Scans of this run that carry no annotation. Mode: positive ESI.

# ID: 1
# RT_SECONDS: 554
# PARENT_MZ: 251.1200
147.153(3)
191.109(5)
204.993(12)
207.047(5)
209.088(3)
219.022(19)
222.980(100)
233.109(11)
END

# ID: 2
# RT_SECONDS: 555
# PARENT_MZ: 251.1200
190.968(5)
205.074(11)
207.013(6)
209.015(5)
218.994(21)
223.027(100)
233.167(12)
237.020(2)
END

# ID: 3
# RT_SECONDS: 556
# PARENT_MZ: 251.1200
147.040(3)
191.064(3)
204.941(12)
207.018(6)
209.023(4)
218.964(17)
222.962(100)
233.124(11)
END

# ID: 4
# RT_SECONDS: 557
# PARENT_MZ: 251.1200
147.062(2)
190.970(4)
205.013(11)
207.041(4)
209.157(3)
219.011(20)
223.028(100)
233.099(11)
END

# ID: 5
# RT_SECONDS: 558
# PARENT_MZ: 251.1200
147.135(3)
191.090(4)
204.968(8)
206.980(7)
208.984(4)
218.976(20)
222.986(100)
233.175(10)
237.094(2)
END

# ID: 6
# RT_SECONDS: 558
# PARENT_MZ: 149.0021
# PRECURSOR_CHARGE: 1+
93.115(2)
107.058(11)
117.019(27)
119.074(3)
120.977(100)
131.010(5)
135.161(3)
END

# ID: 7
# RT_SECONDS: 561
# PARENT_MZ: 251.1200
190.918(5)
204.994(9)
206.258(3)
207.053(6)
209.109(3)
218.989(19)
222.982(100)
233.128(11)
237.047(2)
END

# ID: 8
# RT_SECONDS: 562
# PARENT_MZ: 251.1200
191.055(5)
204.990(7)
207.007(7)
209.032(5)
219.020(18)
223.037(100)
233.137(10)
237.062(2)
END

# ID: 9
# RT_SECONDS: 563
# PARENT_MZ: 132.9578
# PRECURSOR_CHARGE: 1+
86.110(11)
87.061(12)
88.080(7)
88.952(100)
97.127(2)
101.047(61)
105.071(16)
115.022(5)
END

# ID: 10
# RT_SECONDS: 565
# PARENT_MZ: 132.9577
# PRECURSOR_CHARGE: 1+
86.095(9)
87.082(15)
88.023(5)
88.990(100)
90.010(3)
97.023(3)
101.013(64)
105.099(17)
115.060(4)
END

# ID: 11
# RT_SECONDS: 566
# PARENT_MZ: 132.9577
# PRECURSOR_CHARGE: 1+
88.062(6)
88.992(100)
90.098(3)
101.060(61)
105.105(17)
END

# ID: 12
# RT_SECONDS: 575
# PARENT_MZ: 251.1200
190.998(4)
205.010(5)
207.046(5)
209.131(4)
219.032(15)
223.024(100)
233.172(11)
236.829(2)
END

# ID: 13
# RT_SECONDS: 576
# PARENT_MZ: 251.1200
190.961(5)
204.902(4)
207.081(6)
209.069(4)
219.004(15)
222.987(100)
233.102(11)
237.059(2)
END

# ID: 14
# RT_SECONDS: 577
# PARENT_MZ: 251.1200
191.082(5)
204.982(4)
206.989(6)
208.991(4)
218.983(14)
222.996(100)
233.100(11)
237.128(2)
END

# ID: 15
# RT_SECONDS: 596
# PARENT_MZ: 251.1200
190.994(5)
193.067(2)
204.999(6)
207.024(5)
209.053(5)
218.993(12)
222.988(100)
233.153(10)
END

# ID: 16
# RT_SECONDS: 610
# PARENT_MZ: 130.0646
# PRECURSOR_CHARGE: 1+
70.085(3)
83.112(2)
84.050(100)
85.069(12)
86.097(10)
87.056(27)
88.094(14)
97.115(4)
98.046(15)
99.117(8)
99.963(3)
100.998(12)
102.091(42)
115.080(2)
END

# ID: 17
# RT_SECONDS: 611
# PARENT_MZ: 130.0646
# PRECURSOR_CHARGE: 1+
74.073(25)
84.069(100)
85.108(4)
86.077(9)
87.086(28)
100.048(3)
101.130(4)
112.098(21)
END

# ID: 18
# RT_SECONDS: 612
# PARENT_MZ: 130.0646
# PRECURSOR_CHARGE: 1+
67.057(3)
74.080(29)
84.084(100)
86.028(10)
86.977(29)
101.034(4)
103.115(4)
109.129(2)
111.144(3)
112.125(19)
113.129(10)
END

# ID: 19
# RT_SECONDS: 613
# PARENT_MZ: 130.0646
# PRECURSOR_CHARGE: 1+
55.987(2)
74.022(28)
84.049(100)
85.120(7)
86.978(28)
98.094(12)
99.046(4)
102.088(32)
112.072(21)
113.080(13)
END

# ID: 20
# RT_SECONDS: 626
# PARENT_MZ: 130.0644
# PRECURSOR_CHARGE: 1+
59.089(6)
86.052(27)
87.088(100)
90.987(2)
97.035(8)
100.088(9)
101.036(6)
103.134(4)
105.945(2)
109.091(5)
117.145(4)
121.084(4)
END

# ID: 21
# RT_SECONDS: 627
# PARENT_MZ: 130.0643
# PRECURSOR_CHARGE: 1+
74.060(19)
84.083(100)
86.083(10)
87.103(18)
100.108(2)
112.128(18)
END

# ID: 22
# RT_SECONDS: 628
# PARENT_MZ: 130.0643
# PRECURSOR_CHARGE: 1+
56.061(4)
58.040(9)
69.081(5)
85.061(47)
87.039(100)
98.097(18)
101.140(10)
102.996(3)
115.111(13)
END

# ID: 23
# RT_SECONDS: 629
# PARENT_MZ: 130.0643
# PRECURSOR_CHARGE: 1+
84.055(100)
85.114(6)
86.120(16)
87.023(17)
103.086(4)
END

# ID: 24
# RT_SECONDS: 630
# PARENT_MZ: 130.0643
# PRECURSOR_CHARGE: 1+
58.074(9)
84.095(100)
85.043(7)
86.096(11)
87.069(34)
98.120(11)
101.017(4)
112.121(17)
END

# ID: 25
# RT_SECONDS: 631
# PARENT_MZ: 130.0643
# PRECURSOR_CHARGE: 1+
74.081(7)
84.117(100)
85.084(9)
86.025(12)
87.091(12)
88.121(17)
98.117(10)
99.114(8)
102.126(29)
112.099(13)
113.153(13)
END

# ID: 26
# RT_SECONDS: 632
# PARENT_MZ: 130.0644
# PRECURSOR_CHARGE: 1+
84.067(100)
85.044(6)
86.030(9)
86.969(34)
88.103(27)
91.089(2)
98.065(13)
102.087(51)
103.125(4)
113.144(14)
END

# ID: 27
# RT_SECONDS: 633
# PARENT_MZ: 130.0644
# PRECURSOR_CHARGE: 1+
57.999(2)
84.101(100)
85.043(11)
86.089(11)
87.059(31)
98.074(8)
99.111(3)
112.091(12)
113.068(9)
END

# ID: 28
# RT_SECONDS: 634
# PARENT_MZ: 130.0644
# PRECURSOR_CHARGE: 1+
74.081(9)
84.074(100)
85.054(8)
86.095(15)
87.050(36)
88.123(15)
97.106(4)
99.106(8)
101.063(6)
103.071(10)
113.154(13)
END

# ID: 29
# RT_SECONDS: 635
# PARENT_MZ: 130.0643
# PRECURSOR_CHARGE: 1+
84.090(100)
85.101(4)
86.111(6)
87.114(26)
98.133(10)
99.095(9)
101.004(4)
102.085(39)
113.102(8)
END

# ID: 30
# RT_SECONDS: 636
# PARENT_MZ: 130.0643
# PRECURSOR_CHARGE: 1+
84.036(100)
85.055(5)
87.010(31)
99.120(4)
103.033(2)
112.136(16)
END

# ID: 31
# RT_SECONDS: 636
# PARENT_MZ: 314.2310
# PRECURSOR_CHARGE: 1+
135.113(12)
144.105(2)
153.108(20)
171.125(3)
255.148(100)
END

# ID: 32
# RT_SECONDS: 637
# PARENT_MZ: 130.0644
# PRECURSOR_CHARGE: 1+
72.061(2)
74.041(32)
75.045(4)
83.086(5)
86.074(30)
87.044(100)
99.111(21)
100.134(7)
101.107(6)
103.113(14)
112.136(35)
113.107(35)
116.945(2)
127.129(3)
END

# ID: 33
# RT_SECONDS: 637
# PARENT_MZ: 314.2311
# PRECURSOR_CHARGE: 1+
135.129(11)
144.114(2)
153.133(19)
171.133(3)
255.206(100)
296.218(2)
END

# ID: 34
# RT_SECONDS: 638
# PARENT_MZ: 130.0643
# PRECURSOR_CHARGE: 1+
56.059(3)
84.102(100)
85.082(7)
86.090(11)
87.025(26)
99.108(5)
102.124(25)
112.131(9)
END

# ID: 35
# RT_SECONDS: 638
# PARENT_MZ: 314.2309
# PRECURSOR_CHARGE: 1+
135.132(11)
144.092(3)
153.140(20)
171.125(3)
255.218(100)
255.829(5)
296.250(2)
END

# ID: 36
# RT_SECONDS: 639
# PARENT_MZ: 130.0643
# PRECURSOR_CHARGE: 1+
84.085(100)
85.118(15)
86.045(22)
86.979(33)
97.123(4)
98.121(14)
99.125(7)
100.084(5)
101.038(6)
112.056(16)
113.074(14)
END

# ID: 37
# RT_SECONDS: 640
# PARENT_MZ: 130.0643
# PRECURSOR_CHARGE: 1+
74.071(8)
84.063(100)
85.045(11)
86.015(10)
86.947(27)
97.087(3)
99.008(9)
112.104(12)
113.108(6)
END

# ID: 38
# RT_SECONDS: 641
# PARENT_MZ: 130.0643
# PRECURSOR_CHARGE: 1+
84.101(100)
85.090(10)
86.027(13)
87.074(32)
88.073(16)
91.076(6)
98.114(4)
99.115(5)
110.152(2)
113.041(22)
END

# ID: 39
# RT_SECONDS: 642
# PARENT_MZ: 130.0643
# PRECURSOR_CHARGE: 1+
56.001(9)
75.071(3)
86.061(30)
87.033(90)
91.059(8)
97.131(3)
98.054(22)
100.105(4)
102.090(100)
103.113(10)
110.101(7)
113.100(20)
117.054(3)
END

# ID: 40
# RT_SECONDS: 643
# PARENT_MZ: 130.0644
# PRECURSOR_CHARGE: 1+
71.071(6)
74.082(17)
85.045(27)
86.027(22)
86.954(83)
97.059(6)
100.113(7)
101.132(3)
102.141(100)
103.125(3)
112.118(40)
113.117(21)
115.070(5)
END

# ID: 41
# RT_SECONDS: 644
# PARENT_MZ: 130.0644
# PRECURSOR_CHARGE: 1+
84.095(100)
85.100(5)
86.048(9)
87.004(28)
97.056(3)
102.139(40)
112.080(17)
113.122(9)
END

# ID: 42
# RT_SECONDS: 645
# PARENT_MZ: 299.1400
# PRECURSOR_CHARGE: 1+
198.094(5)
211.113(4)
212.151(4)
225.152(4)
226.124(7)
227.121(3)
236.178(2)
238.168(7)
239.165(13)
240.183(17)
253.189(5)
254.152(17)
255.202(9)
256.210(7)
257.197(12)
267.173(2)
269.187(3)
271.200(100)
272.202(4)
281.201(9)
282.167(16)
284.184(26)
END

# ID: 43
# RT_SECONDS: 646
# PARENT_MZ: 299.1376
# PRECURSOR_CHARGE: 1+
198.092(7)
210.080(2)
211.135(5)
212.127(6)
225.131(4)
226.114(8)
227.113(4)
236.179(2)
238.149(8)
239.158(15)
240.159(18)
241.183(2)
253.143(4)
254.152(20)
255.174(10)
256.194(7)
257.202(13)
269.169(5)
271.200(100)
272.165(6)
281.243(10)
282.168(18)
284.129(27)
285.204(2)
END

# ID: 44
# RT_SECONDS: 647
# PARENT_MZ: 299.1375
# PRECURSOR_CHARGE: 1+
198.156(6)
211.194(6)
212.173(5)
225.186(4)
226.178(9)
227.186(4)
236.245(2)
238.223(7)
239.204(14)
240.206(17)
253.246(5)
254.242(15)
255.233(13)
256.215(7)
257.236(12)
269.233(3)
271.258(100)
272.223(7)
281.264(9)
282.250(16)
284.224(25)
285.180(2)
END

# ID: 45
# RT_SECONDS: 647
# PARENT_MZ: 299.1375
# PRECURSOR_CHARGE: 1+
198.114(7)
210.188(2)
211.139(6)
212.122(6)
225.153(6)
226.154(13)
227.178(4)
238.183(7)
239.146(16)
240.170(22)
253.193(5)
254.212(18)
255.186(14)
256.197(8)
257.201(15)
269.192(4)
270.233(2)
271.211(100)
272.210(9)
281.269(13)
282.199(16)
283.196(2)
284.175(28)
285.206(3)
END

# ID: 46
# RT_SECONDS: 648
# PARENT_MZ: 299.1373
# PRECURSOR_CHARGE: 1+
197.137(3)
198.143(6)
210.163(2)
211.166(6)
212.174(7)
225.191(7)
226.179(13)
227.183(5)
238.207(7)
239.192(18)
240.196(21)
241.260(3)
253.234(5)
254.240(16)
255.236(17)
256.265(8)
257.230(18)
269.241(4)
271.268(100)
272.264(11)
281.275(10)
282.238(16)
283.210(2)
284.199(27)
285.172(3)
END

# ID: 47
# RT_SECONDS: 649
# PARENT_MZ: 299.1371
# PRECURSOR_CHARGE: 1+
198.248(7)
211.157(5)
212.173(7)
225.173(8)
226.124(10)
227.173(5)
238.215(7)
239.189(18)
240.213(24)
241.197(4)
253.228(5)
254.202(13)
255.221(19)
256.228(7)
257.234(16)
258.300(2)
269.274(5)
270.332(3)
271.243(100)
272.211(12)
281.235(11)
282.181(16)
283.214(2)
284.191(29)
285.292(3)
END

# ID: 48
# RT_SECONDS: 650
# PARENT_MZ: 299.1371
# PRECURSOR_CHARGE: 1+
198.079(6)
211.087(5)
212.117(8)
225.100(6)
226.096(14)
227.150(6)
238.153(8)
239.151(20)
240.157(20)
241.183(3)
253.189(6)
254.167(17)
255.193(16)
256.165(7)
257.196(16)
258.158(2)
269.202(5)
271.192(100)
272.195(13)
281.235(10)
282.180(14)
283.159(3)
284.140(26)
285.237(3)
END

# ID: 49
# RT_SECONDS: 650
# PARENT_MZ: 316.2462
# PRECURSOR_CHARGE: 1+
144.137(2)
155.142(20)
255.184(2)
256.259(5)
257.243(100)
270.976(9)
284.178(2)
288.238(4)
298.226(12)
299.173(4)
END

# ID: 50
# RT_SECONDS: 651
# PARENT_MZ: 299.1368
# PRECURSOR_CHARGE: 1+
197.101(2)
198.148(7)
211.153(6)
212.144(7)
225.140(7)
226.142(13)
227.191(5)
236.166(2)
238.169(8)
239.181(18)
240.176(20)
241.166(3)
253.188(6)
254.182(15)
255.220(17)
256.177(7)
257.168(15)
269.196(5)
270.179(2)
271.225(100)
272.194(14)
281.240(9)
282.196(15)
283.223(3)
284.197(27)
285.173(4)
END

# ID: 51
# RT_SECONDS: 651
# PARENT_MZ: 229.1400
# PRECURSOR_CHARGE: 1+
83.085(6)
111.027(5)
129.081(30)
147.048(31)
169.087(4)
173.119(3)
183.181(3)
185.092(2)
187.222(4)
193.136(8)
197.176(14)
199.940(2)
201.177(11)
211.151(100)
212.253(4)
214.059(4)
END

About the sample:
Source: Homo sapiens
Mass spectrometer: LTQ Orbitrap Velos (Thermo Scientific)
Preparation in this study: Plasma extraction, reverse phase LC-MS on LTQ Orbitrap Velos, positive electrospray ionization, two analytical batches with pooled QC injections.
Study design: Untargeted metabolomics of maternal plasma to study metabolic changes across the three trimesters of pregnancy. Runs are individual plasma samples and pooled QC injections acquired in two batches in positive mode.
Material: maternal plasma
Title: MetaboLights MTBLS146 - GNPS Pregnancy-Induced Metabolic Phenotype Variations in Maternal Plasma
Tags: Homo sapiens
Repository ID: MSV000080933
